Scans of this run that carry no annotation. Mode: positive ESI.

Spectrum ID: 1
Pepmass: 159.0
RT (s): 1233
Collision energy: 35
77.0|2.3; 91.0|2.7; 96.9|100.0; 98.0|4.5; 100.9|2.7; 106.9|30.6; 114.0|2.4; 115.0|17.4
116.9|58.7; 117.9|7.2; 119.0|1.3; 128.9|7.2; 137.6|5.8; 138.7|2.5; 141.0|2.6; 146.4|3.4
147.3|1.3

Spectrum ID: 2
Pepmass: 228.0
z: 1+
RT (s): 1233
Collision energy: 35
95.9|1.5; 187.1|100.0; 199.1|1.1; 204.8|1.4; 207.3|1.4; 209.2|12.5; 210.2|5.2; 211.2|4.9
213.1|1.4; 228.2|1.8

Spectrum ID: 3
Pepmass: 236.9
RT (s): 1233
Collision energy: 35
86.1|10.6; 87.1|7.5; 90.9|1.8; 117.1|2.2; 123.1|2.1; 166.2|1.2; 175.1|1.9; 177.1|2.5
179.1|6.6; 180.1|4.1; 191.1|3.1; 193.0|2.4; 194.1|4.0; 195.9|62.5; 207.2|1.8; 208.2|10.3
209.3|3.6; 213.9|16.1; 219.0|100.0; 221.1|12.8; 222.2|18.1; 236.9|29.7

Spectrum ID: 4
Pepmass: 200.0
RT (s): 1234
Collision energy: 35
74.0|22.8; 75.2|2.0; 100.1|8.7; 117.1|2.1; 157.3|1.1; 158.9|100.0; 176.9|4.8; 179.4|1.2
181.4|2.3; 182.0|9.4; 183.1|1.0; 188.4|1.2; 200.1|1.5

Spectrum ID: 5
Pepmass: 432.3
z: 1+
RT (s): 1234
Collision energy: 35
309.1|1.5; 322.7|1.1; 369.3|1.3; 385.9|1.4; 404.7|1.1; 413.9|1.8; 415.2|100.0; 415.9|1.0

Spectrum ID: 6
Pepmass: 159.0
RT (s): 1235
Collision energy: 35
77.0|3.6; 81.1|1.5; 90.9|4.1; 97.0|36.3; 98.0|1.9; 100.9|1.5; 106.9|47.9; 113.0|2.1
114.0|2.7; 114.9|6.8; 116.9|100.0; 118.0|5.0; 129.0|3.5; 130.9|2.3; 137.6|8.8; 138.7|3.5
139.9|1.7; 141.0|4.0; 142.0|1.1; 146.4|5.7; 147.3|2.5; 155.3|2.2

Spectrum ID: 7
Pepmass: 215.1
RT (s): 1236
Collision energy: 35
73.9|15.6; 92.9|2.5; 116.0|7.0; 133.1|2.9; 137.2|3.4; 140.9|4.3; 145.3|3.4; 155.0|6.5
159.2|8.7; 169.1|11.2; 171.0|40.5; 173.1|9.9; 174.1|6.9; 175.2|2.9; 179.1|5.0; 187.0|39.8
194.3|4.5; 197.2|100.0; 198.2|4.3; 203.0|7.3; 206.0|6.0; 215.1|8.5

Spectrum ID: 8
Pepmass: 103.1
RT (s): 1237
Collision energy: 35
59.9|61.5; 81.8|100.0; 82.6|2.3; 90.3|11.2; 90.9|46.0; 91.5|1.3; 99.1|3.7; 99.9|3.4

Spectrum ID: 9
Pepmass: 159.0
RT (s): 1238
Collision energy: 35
76.9|3.4; 91.0|4.3; 97.0|34.4; 98.0|2.3; 106.9|48.8; 113.1|2.0; 114.1|2.1; 115.0|6.1
116.1|3.5; 116.9|100.0; 117.9|4.4; 128.9|3.4; 130.0|1.6; 131.0|1.4; 137.4|5.7; 138.3|3.8
140.2|1.9; 141.0|4.1; 141.9|1.4; 146.4|4.6; 147.2|2.2; 155.2|2.1

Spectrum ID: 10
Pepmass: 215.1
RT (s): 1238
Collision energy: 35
74.0|26.9; 88.1|3.2; 93.1|5.0; 116.1|12.7; 119.0|4.1; 121.1|6.2; 133.1|8.6; 140.9|3.5
155.2|4.5; 157.1|5.6; 159.1|10.3; 169.1|18.1; 171.0|32.7; 173.2|15.9; 174.1|8.6; 179.1|4.7
187.1|53.9; 194.6|6.2; 197.1|100.0; 198.2|13.2; 203.5|3.0; 205.8|8.5

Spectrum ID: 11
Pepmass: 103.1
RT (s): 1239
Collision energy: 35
60.0|71.5; 61.0|1.1; 81.8|100.0; 82.5|2.9; 90.7|73.8; 91.6|1.1; 99.8|3.1

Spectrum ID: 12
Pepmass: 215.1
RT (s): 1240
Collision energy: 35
74.1|10.6; 133.3|5.1; 155.2|5.4; 159.1|5.2; 167.0|6.9; 168.0|24.9; 169.0|14.2; 171.0|13.6
172.1|8.1; 173.1|42.2; 174.1|14.5; 175.1|12.9; 187.0|17.6; 193.3|12.9; 194.3|7.8; 196.3|24.0
197.1|100.0; 198.2|16.6; 199.1|6.2; 202.2|6.4; 203.2|5.6; 204.2|5.3

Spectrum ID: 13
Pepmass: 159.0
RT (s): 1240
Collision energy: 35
72.1|1.3; 76.9|6.7; 81.1|3.9; 91.0|10.9; 96.9|100.0; 100.9|2.1; 107.0|4.9; 108.0|2.2
112.9|4.1; 114.1|3.4; 115.0|18.5; 117.0|7.8; 118.0|15.3; 129.0|8.5; 131.1|3.1; 137.9|3.2
138.6|2.8; 141.1|3.1; 147.1|7.0; 150.0|1.2

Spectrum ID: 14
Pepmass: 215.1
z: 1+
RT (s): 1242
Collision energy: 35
74.1|9.4; 155.1|5.9; 158.1|5.8; 166.9|8.0; 167.9|21.5; 169.1|19.8; 171.0|19.3; 172.1|10.6
173.0|44.0; 174.0|16.0; 175.1|13.4; 187.0|14.8; 193.1|13.6; 193.9|10.4; 194.8|5.5; 196.1|19.9
197.1|100.0; 198.1|23.2; 199.3|6.6; 205.3|9.4; 206.5|10.2; 215.1|8.9

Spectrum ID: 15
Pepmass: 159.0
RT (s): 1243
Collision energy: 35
72.0|1.7; 76.9|9.4; 81.1|3.8; 91.0|12.3; 96.9|100.0; 100.9|3.1; 107.0|5.3; 108.0|2.1
113.0|4.7; 114.0|2.9; 114.9|17.4; 117.0|9.4; 118.0|14.3; 129.0|10.2; 131.0|3.6; 137.9|6.1
138.6|2.3; 141.1|2.8; 146.7|3.9; 147.6|2.3; 149.8|1.5; 158.7|1.8

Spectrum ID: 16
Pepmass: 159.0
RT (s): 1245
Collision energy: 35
76.9|4.6; 81.1|1.5; 91.0|5.8; 96.9|37.6; 97.9|2.3; 101.0|1.3; 107.0|54.2; 113.0|1.6
114.1|3.0; 114.9|8.0; 116.2|6.7; 116.9|100.0; 117.9|5.9; 119.0|1.3; 129.0|4.2; 131.1|1.5
137.4|6.1; 138.4|5.8; 140.2|3.0; 141.1|5.2; 146.5|6.0; 147.4|3.1

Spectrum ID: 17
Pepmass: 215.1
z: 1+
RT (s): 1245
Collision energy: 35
74.0|19.8; 116.1|5.8; 121.0|6.1; 131.0|4.5; 140.9|6.7; 145.2|5.5; 155.1|5.0; 157.1|4.9
159.0|7.6; 169.0|12.7; 170.9|45.9; 173.1|17.1; 173.9|7.6; 185.5|4.2; 187.0|47.2; 194.1|3.8
196.6|10.8; 197.2|100.0; 198.2|9.5; 200.3|4.1; 206.4|6.2; 215.2|6.4

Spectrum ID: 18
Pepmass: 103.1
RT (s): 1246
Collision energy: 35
60.0|66.1; 60.8|1.2; 81.9|100.0; 82.6|1.2; 90.7|59.5; 91.5|2.8; 99.8|1.5

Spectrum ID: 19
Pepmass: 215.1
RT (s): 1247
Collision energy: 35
74.0|9.9; 155.0|8.7; 157.3|6.6; 167.1|9.0; 167.9|18.9; 169.2|15.8; 171.0|16.3; 172.1|8.0
173.0|39.5; 174.1|17.8; 175.2|11.0; 187.1|16.5; 193.1|7.9; 194.0|7.9; 195.0|9.7; 196.4|18.2
197.1|100.0; 198.2|20.8; 199.0|6.9; 202.1|9.6; 204.9|6.9; 215.1|8.7

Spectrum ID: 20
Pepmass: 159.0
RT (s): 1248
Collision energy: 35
72.0|1.3; 76.9|7.8; 81.0|5.2; 91.0|12.6; 96.9|100.0; 100.9|2.7; 106.9|4.4; 108.0|2.2
113.0|4.0; 114.1|4.4; 115.0|20.6; 117.1|8.2; 118.0|13.5; 129.0|8.6; 131.0|3.7; 137.9|4.6
138.6|2.4; 141.1|4.2; 146.9|3.1; 147.5|3.6; 150.0|1.2

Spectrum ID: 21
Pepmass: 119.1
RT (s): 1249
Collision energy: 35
60.0|20.5; 61.0|2.0; 69.0|42.3; 75.0|3.8; 76.8|1.8; 83.0|2.4; 87.2|3.8; 91.0|25.5
94.2|2.2; 97.0|1.6; 98.4|100.0; 100.1|4.3; 101.1|7.6; 102.1|2.8; 104.8|7.3; 107.3|43.3
108.1|9.9; 110.0|58.5; 113.2|5.2; 114.4|6.1; 116.5|12.0; 118.9|48.1

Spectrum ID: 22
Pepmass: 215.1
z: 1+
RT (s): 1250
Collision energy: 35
74.0|9.1; 116.0|6.0; 155.1|5.4; 158.1|7.0; 159.1|4.6; 167.9|20.2; 169.0|14.6; 171.0|16.8
172.3|7.6; 173.1|35.3; 174.0|15.2; 175.0|18.0; 179.1|5.3; 187.0|15.0; 193.6|11.9; 194.8|6.3
196.1|16.2; 197.1|100.0; 198.1|17.2; 199.1|6.3; 203.8|6.8; 206.1|4.9

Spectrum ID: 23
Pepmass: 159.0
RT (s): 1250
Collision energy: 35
72.1|2.1; 77.0|11.4; 81.1|3.6; 91.0|10.7; 97.0|100.0; 100.9|2.9; 107.0|6.4; 108.0|2.3
113.0|6.1; 114.2|2.8; 114.9|18.9; 117.0|11.3; 118.0|12.6; 129.0|9.2; 131.0|4.2; 138.2|7.5
141.1|5.0; 146.9|4.1; 147.5|1.2; 156.1|1.3; 158.9|1.2

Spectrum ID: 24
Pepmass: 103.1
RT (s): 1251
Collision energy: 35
60.0|67.4; 81.9|100.0; 82.5|3.3; 90.7|62.2; 91.4|1.3; 99.4|1.2; 102.7|2.2

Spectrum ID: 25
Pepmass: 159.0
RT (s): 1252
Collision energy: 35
77.0|4.2; 81.0|1.8; 91.0|5.7; 96.9|37.4; 97.9|2.1; 107.0|54.5; 113.0|2.0; 114.0|2.4
115.0|7.2; 116.1|3.4; 117.0|100.0; 117.9|5.8; 128.9|3.2; 129.9|1.5; 131.1|1.5; 137.6|8.0
138.6|3.8; 140.1|2.1; 141.0|4.9; 146.5|6.6; 147.6|1.6; 149.0|1.6

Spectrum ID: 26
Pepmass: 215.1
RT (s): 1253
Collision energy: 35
74.0|23.5; 84.9|4.2; 115.9|11.2; 121.2|8.3; 133.2|5.6; 141.1|4.2; 145.2|4.4; 155.2|5.5
157.1|6.3; 159.1|10.8; 169.0|20.7; 170.4|8.1; 171.0|39.4; 173.1|12.6; 174.1|7.8; 179.2|4.2
187.1|44.8; 194.7|8.0; 197.1|100.0; 198.2|7.2; 203.3|6.1; 215.1|9.6

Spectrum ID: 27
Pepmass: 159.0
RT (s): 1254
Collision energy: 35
77.0|3.5; 81.1|1.3; 91.0|5.8; 96.9|35.0; 97.9|1.9; 106.9|46.8; 113.1|1.2; 114.0|2.3
115.0|7.4; 116.9|100.0; 118.0|4.9; 129.0|3.1; 130.0|1.7; 131.2|1.1; 137.4|6.3; 138.3|4.4
139.2|1.6; 141.0|5.0; 142.0|1.3; 146.3|5.4; 147.4|3.4; 155.3|2.0

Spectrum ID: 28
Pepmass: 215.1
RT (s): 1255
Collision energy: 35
74.2|21.9; 93.1|4.6; 94.9|4.6; 116.0|4.8; 121.0|7.0; 133.1|10.3; 141.0|9.6; 147.0|6.7
155.0|9.6; 157.0|12.6; 159.0|13.3; 169.1|9.3; 170.9|50.9; 173.2|22.5; 174.1|7.8; 187.0|43.6
197.2|100.0; 198.3|14.4; 200.4|5.3; 203.0|8.4; 205.9|11.7; 215.1|21.4

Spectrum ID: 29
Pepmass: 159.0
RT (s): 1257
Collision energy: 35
76.9|3.6; 81.1|1.3; 90.9|5.4; 96.9|35.1; 98.0|1.9; 106.9|47.8; 113.0|1.8; 114.1|3.0
114.9|7.7; 116.1|2.7; 116.9|100.0; 118.0|5.2; 129.0|3.3; 131.0|1.2; 137.4|5.2; 138.3|3.5
139.1|1.7; 141.1|5.3; 142.1|1.8; 146.2|5.6; 147.3|5.1; 155.5|1.5

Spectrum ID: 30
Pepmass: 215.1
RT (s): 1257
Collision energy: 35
74.1|14.1; 85.0|4.0; 93.2|7.2; 121.2|6.7; 133.0|4.4; 137.1|4.3; 141.0|5.6; 157.1|5.7
159.0|7.8; 169.0|18.9; 170.4|4.3; 171.1|29.5; 172.3|3.8; 173.1|14.5; 174.1|6.9; 187.1|38.2
197.2|100.0; 198.2|5.0; 201.1|3.1; 203.2|3.2; 206.0|10.7; 214.9|12.0

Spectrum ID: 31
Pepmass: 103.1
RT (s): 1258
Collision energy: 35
59.9|57.5; 75.1|1.1; 81.9|100.0; 82.6|1.5; 90.7|66.7; 99.5|3.1

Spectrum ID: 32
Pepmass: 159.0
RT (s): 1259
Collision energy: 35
76.9|2.0; 81.1|1.3; 91.0|4.8; 97.0|37.0; 98.0|2.0; 106.9|50.2; 113.1|1.9; 114.2|3.3
115.0|7.7; 116.0|3.7; 116.9|100.0; 118.0|5.0; 129.0|2.7; 129.9|1.6; 131.0|1.5; 137.7|7.3
138.6|2.4; 140.2|1.7; 141.1|3.6; 146.3|5.8; 147.3|4.2; 155.4|1.2

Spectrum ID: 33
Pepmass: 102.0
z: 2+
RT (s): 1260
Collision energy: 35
60.0|65.0; 75.1|1.2; 81.9|100.0; 85.0|1.5; 90.7|67.2; 91.4|1.7; 99.1|1.5; 100.0|1.5
111.2|2.3

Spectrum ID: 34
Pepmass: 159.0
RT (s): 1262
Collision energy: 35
76.9|1.9; 81.1|1.5; 91.0|5.9; 96.9|35.0; 98.0|2.3; 107.0|54.3; 113.0|1.8; 114.0|2.6
115.0|6.7; 116.2|5.5; 116.9|100.0; 118.0|5.1; 129.0|2.9; 130.1|1.4; 131.1|1.6; 137.4|5.0
138.3|4.8; 139.1|1.5; 140.1|2.1; 141.1|5.0; 146.4|5.6; 147.4|3.2

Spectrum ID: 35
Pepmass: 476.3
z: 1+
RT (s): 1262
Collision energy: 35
459.3|100.0

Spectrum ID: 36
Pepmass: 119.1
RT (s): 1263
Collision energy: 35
60.0|16.4; 69.0|40.8; 74.9|3.8; 78.6|1.9; 83.0|1.3; 85.0|1.6; 87.1|1.6; 88.1|2.9
91.1|20.9; 98.4|100.0; 99.1|13.2; 101.0|3.2; 105.4|3.4; 107.4|50.5; 108.1|2.9; 109.9|54.5
110.6|6.0; 112.4|1.9; 113.0|2.7; 116.4|2.3; 118.9|19.9

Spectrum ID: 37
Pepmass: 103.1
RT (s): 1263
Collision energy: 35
59.9|63.8; 81.8|100.0; 82.5|3.6; 90.7|62.0; 91.4|1.7; 99.9|2.2

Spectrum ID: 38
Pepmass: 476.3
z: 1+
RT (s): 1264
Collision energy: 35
317.3|1.6; 353.1|1.1; 459.2|100.0; 460.2|17.2

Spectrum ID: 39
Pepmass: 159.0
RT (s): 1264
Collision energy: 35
72.0|1.7; 77.0|5.2; 81.0|1.7; 91.0|11.2; 96.9|100.0; 99.0|1.2; 100.9|2.7; 107.0|4.3
108.0|1.3; 112.8|4.3; 114.1|2.4; 115.0|21.4; 116.9|8.5; 118.0|14.1; 128.9|8.5; 131.0|3.2
138.0|3.5; 138.6|3.3; 141.1|3.3; 146.8|3.8; 147.4|1.7; 158.9|1.4

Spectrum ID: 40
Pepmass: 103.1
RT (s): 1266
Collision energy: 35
59.9|76.0; 81.9|100.0; 90.7|70.3; 91.5|3.0; 99.2|1.9; 99.9|1.4

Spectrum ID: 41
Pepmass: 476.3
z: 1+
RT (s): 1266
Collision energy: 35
317.2|3.5; 334.9|1.0; 363.0|1.2; 371.3|1.2; 430.1|1.0; 459.3|100.0; 460.3|18.6

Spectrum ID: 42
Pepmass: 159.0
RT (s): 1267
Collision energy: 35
70.9|1.8; 72.0|1.9; 76.9|3.8; 81.1|1.4; 91.0|13.9; 96.9|100.0; 101.0|3.6; 102.1|1.1
106.9|5.6; 108.0|2.7; 112.9|4.7; 114.0|2.7; 115.0|17.7; 117.1|8.7; 118.1|15.9; 129.0|9.6
131.0|3.3; 138.0|4.8; 138.6|3.2; 140.9|2.9; 146.8|4.7; 147.5|2.4

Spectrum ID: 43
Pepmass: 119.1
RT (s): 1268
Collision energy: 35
60.0|16.7; 69.1|45.9; 73.0|3.3; 76.8|3.4; 78.0|2.0; 85.4|2.5; 87.9|2.6; 91.0|32.7
96.9|5.1; 98.4|100.0; 99.4|5.9; 100.2|7.0; 101.1|3.9; 103.1|1.9; 104.6|2.2; 105.5|7.5
107.3|94.0; 108.0|3.6; 109.0|7.2; 110.1|55.9; 115.8|8.4; 119.0|27.6

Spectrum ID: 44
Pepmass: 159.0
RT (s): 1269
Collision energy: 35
76.9|1.3; 91.0|5.3; 97.0|32.7; 98.0|1.6; 107.0|47.7; 113.0|1.6; 114.2|2.5; 115.0|6.5
116.9|100.0; 118.0|5.7; 119.1|1.4; 129.0|3.0; 131.1|1.4; 137.6|6.1; 138.8|2.9; 140.2|1.6
141.1|3.9; 145.8|1.6; 146.4|4.0; 147.1|3.1; 148.7|1.5; 155.6|1.2

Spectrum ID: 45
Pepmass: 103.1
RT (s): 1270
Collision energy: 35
59.9|79.2; 81.8|100.0; 82.5|2.8; 90.7|60.0; 91.4|1.1; 99.6|1.4

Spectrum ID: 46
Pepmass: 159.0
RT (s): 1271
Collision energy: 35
91.0|5.0; 96.9|37.9; 98.0|1.9; 106.9|48.4; 112.9|1.8; 114.0|3.0; 114.9|7.3; 116.0|3.3
117.0|100.0; 117.9|5.3; 128.9|3.1; 130.0|1.0; 131.1|1.5; 137.4|3.8; 138.3|4.3; 140.1|2.0
141.0|3.4; 146.3|4.8; 147.2|2.5; 148.2|1.1; 155.4|1.2

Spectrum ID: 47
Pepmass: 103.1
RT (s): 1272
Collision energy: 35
60.0|59.4; 75.1|1.3; 81.9|100.0; 82.5|1.3; 90.7|56.7; 91.6|1.8; 99.5|3.5

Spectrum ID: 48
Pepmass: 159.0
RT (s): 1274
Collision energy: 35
70.8|1.0; 72.0|1.8; 77.0|2.0; 90.9|11.6; 96.9|100.0; 101.0|2.8; 106.9|5.7; 108.1|2.4
112.9|4.4; 114.0|4.1; 115.0|20.9; 117.0|9.7; 118.0|14.0; 129.0|7.0; 131.0|3.8; 138.3|7.8
141.0|3.9; 146.9|5.8; 147.6|3.1; 150.2|1.0; 159.1|1.2

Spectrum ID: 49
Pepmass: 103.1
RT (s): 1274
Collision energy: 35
59.9|65.0; 81.8|100.0; 82.6|2.2; 85.0|1.2; 90.7|56.1; 99.4|2.1

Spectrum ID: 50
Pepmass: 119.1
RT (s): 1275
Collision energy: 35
60.0|25.4; 60.9|2.7; 69.1|57.1; 73.1|3.2; 74.9|1.6; 77.1|2.9; 88.1|3.6; 91.0|30.0
96.6|6.4; 98.4|100.0; 99.1|7.8; 100.0|4.1; 101.0|5.9; 101.9|1.9; 107.4|38.1; 108.1|4.9
109.0|2.3; 110.1|59.8; 112.1|1.7; 113.6|4.7; 115.9|1.6; 119.0|34.6

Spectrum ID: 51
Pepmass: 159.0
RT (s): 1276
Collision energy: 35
72.0|1.2; 91.0|4.8; 96.9|34.9; 98.1|1.4; 107.0|45.8; 113.0|1.9; 114.0|2.1; 114.9|7.0
116.1|3.1; 116.9|100.0; 118.0|5.4; 129.0|2.8; 130.1|1.9; 131.1|1.6; 137.6|7.6; 138.6|3.5
140.0|2.0; 141.1|2.9; 146.5|3.4; 147.3|5.1; 148.6|1.0; 155.2|1.4

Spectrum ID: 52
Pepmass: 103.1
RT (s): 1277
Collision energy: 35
59.0|1.4; 60.0|66.2; 81.8|100.0; 82.5|1.1; 90.7|62.9; 91.5|1.8; 99.7|1.5

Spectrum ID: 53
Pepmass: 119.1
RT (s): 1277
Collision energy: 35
56.9|1.6; 60.0|14.2; 69.1|40.8; 73.0|4.7; 75.2|1.8; 76.0|1.8; 87.9|5.9; 90.9|34.7
92.0|4.1; 95.6|3.7; 96.4|1.7; 98.4|100.0; 99.1|13.0; 100.9|10.1; 104.4|1.6; 105.4|4.5
107.3|53.8; 108.0|9.0; 110.0|64.3; 112.0|2.3; 116.4|5.9; 119.1|28.4

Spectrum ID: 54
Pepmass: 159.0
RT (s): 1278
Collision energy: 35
91.0|6.0; 96.9|38.0; 98.0|1.4; 107.0|51.3; 113.0|2.8; 114.0|2.0; 115.0|7.5; 116.2|3.5
117.0|100.0; 118.0|5.3; 129.0|2.8; 130.1|1.3; 137.6|6.6; 138.6|3.2; 140.3|1.7; 141.1|4.3
142.0|1.3; 146.4|6.4; 147.0|1.6; 147.7|2.7; 148.8|2.0; 155.5|2.2

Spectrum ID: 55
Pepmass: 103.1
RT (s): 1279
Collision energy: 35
59.9|84.7; 81.8|100.0; 82.5|2.2; 85.0|1.3; 90.8|71.3; 91.5|1.5; 99.3|2.9

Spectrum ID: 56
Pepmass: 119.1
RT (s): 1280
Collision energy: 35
59.9|19.4; 69.1|35.3; 70.7|2.6; 73.2|1.8; 77.1|2.1; 78.1|2.4; 79.0|3.1; 88.0|4.3
89.9|6.1; 91.0|24.2; 93.6|2.1; 95.7|2.7; 96.7|3.9; 98.4|100.0; 99.1|3.9; 101.0|4.1
105.5|2.4; 107.3|43.0; 109.9|51.5; 113.3|2.1; 116.1|14.7; 118.9|22.1

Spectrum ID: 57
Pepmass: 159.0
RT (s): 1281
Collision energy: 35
72.0|1.1; 77.0|1.1; 91.0|4.7; 96.9|36.0; 98.1|2.4; 106.9|50.0; 113.0|1.3; 114.1|2.9
115.0|6.7; 116.9|100.0; 117.9|5.2; 119.0|1.3; 128.9|2.7; 130.0|1.8; 131.1|1.4; 137.4|5.1
138.3|4.1; 139.1|1.4; 141.0|3.2; 146.3|4.9; 147.2|3.2; 148.3|1.1

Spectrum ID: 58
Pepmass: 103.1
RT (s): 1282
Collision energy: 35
60.0|63.9; 75.0|1.1; 81.9|100.0; 82.6|2.2; 90.8|61.3; 91.4|1.5; 99.2|1.3; 100.0|1.0

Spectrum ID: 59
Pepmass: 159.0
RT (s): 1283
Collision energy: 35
91.0|4.9; 96.9|39.1; 98.1|1.8; 101.0|1.4; 106.9|51.8; 113.0|1.7; 114.0|2.7; 115.0|8.2
116.3|5.2; 116.9|100.0; 118.0|4.7; 129.0|3.7; 131.0|1.8; 137.4|6.5; 138.3|4.4; 140.0|1.6
141.0|3.1; 145.8|1.6; 146.7|5.0; 147.4|1.5; 149.3|1.4; 155.2|1.8

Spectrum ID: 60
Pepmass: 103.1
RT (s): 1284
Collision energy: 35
59.9|74.3; 81.9|100.0; 85.1|1.2; 90.7|74.1; 91.5|1.8; 95.1|1.6; 99.0|1.4; 102.9|1.7

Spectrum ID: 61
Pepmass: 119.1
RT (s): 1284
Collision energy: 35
60.0|19.8; 69.0|44.4; 70.1|4.5; 72.3|2.8; 75.0|3.5; 77.4|3.8; 78.1|4.4; 85.0|5.6
88.0|4.6; 90.9|38.0; 96.4|2.8; 98.5|100.0; 101.1|4.2; 102.0|3.1; 106.2|7.0; 107.3|70.3
108.1|11.7; 110.1|73.3; 114.6|2.5; 115.9|6.1; 116.9|3.0; 119.0|24.9

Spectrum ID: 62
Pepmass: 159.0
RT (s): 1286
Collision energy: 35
91.0|5.8; 96.9|36.7; 98.1|2.3; 107.0|48.0; 113.0|1.7; 114.0|2.5; 114.9|6.7; 115.9|3.6
116.9|100.0; 118.0|5.8; 119.0|1.2; 128.9|4.3; 129.9|1.2; 131.1|1.4; 137.4|5.7; 138.3|4.4
140.1|2.3; 141.1|3.3; 142.2|1.3; 146.3|5.1; 147.2|3.7; 148.2|1.2

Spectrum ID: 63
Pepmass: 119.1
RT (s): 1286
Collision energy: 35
60.0|22.8; 69.0|53.5; 74.9|2.5; 78.0|1.8; 79.2|1.4; 84.9|4.2; 86.9|4.3; 87.8|3.8
91.1|36.2; 93.6|4.3; 96.6|1.8; 98.4|100.0; 99.3|1.7; 101.1|5.2; 102.0|2.3; 104.4|8.0
105.1|4.6; 107.4|55.2; 110.1|70.6; 115.0|1.5; 116.6|4.7; 118.9|22.8

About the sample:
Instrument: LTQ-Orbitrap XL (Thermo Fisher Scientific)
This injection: blank or medium control
Project: Medicago truncatula shoot metabolite analysis using stable isotopes
Repository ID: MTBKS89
